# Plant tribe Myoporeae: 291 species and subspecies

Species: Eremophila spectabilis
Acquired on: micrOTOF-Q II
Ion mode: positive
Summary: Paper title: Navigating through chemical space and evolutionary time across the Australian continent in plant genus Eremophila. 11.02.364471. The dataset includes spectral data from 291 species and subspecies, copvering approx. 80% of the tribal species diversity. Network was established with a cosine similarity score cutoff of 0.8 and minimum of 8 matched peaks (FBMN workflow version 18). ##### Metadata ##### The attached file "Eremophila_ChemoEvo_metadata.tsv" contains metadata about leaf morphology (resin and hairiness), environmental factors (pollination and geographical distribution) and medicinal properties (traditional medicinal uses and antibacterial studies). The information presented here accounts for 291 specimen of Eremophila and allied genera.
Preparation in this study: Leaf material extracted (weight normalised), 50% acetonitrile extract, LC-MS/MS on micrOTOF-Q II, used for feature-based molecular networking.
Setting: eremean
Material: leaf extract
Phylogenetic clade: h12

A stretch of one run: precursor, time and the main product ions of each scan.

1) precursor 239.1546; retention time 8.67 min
175.1486 (100), 119.0852 (65), 121.1009 (53), 133.1007 (50), 105.0709 (42), 107.0848 (42), 193.1585 (39), 95.0852 (37), 135.1162 (29), 81.0691 (28)

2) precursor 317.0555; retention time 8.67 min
302.0428 (100), 303.0461 (16), 185.1307 (12), 175.1079 (5), 274.0680 (5), 187.1486 (5), 221.1252 (5), 228.0703 (4), 276.1050 (4), 186.1333 (4)

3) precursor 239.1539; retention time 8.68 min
175.1467 (100), 119.0853 (59), 133.1014 (53), 121.1009 (53), 95.0855 (37), 193.1604 (34), 93.0697 (33), 105.0692 (33), 135.1168 (31), 159.1151 (30)

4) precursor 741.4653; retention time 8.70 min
317.2117 (100), 335.2230 (90), 353.2320 (28), 318.2124 (19), 336.2264 (18), 299.1975 (17), 289.2179 (8), 291.1940 (7), 300.2028 (6), 319.2188 (5)

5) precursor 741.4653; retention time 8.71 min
335.2214 (100), 317.2119 (93), 353.2305 (29), 318.2135 (24), 336.2247 (24), 299.1996 (18), 354.2332 (8), 289.2119 (6), 291.1966 (6), 300.2094 (5)

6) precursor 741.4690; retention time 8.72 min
335.2224 (100), 317.2114 (93), 353.2325 (27), 318.2142 (21), 336.2239 (21), 299.1986 (17), 354.2372 (7), 203.1812 (6), 289.2138 (5), 300.1996 (5)

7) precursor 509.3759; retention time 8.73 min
237.1848 (100), 219.1739 (71), 238.1893 (16), 220.1765 (12), 255.1980 (10), 201.1624 (9)

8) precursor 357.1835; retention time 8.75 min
275.1621 (100), 276.1656 (27), 163.1113 (24), 207.1387 (19), 69.0324 (18), 257.1545 (11), 321.1649 (11), 233.1540 (11), 215.1443 (10), 259.1331 (10)

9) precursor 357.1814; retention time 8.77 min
275.1648 (100), 276.1669 (25), 163.1110 (24), 69.0332 (19), 233.1513 (17), 321.1702 (14), 257.1573 (13), 207.1420 (9), 187.1522 (8), 293.1753 (8)

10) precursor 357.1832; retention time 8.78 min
275.1649 (100), 276.1662 (21), 163.1124 (19), 233.1540 (18), 207.1380 (12), 231.1433 (11), 69.0319 (9), 321.1676 (9), 187.1487 (7), 259.1311 (7)

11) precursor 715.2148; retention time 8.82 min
177.0543 (100), 178.0580 (16), 339.1125 (14), 179.0783 (13), 321.1744 (12), 163.0453 (9), 151.0802 (5), 321.0928 (5)

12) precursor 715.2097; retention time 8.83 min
177.0561 (100), 339.1062 (17), 179.0685 (13), 163.0418 (10), 178.0579 (9), 321.1672 (6), 201.2355 (5), 340.0934 (5)
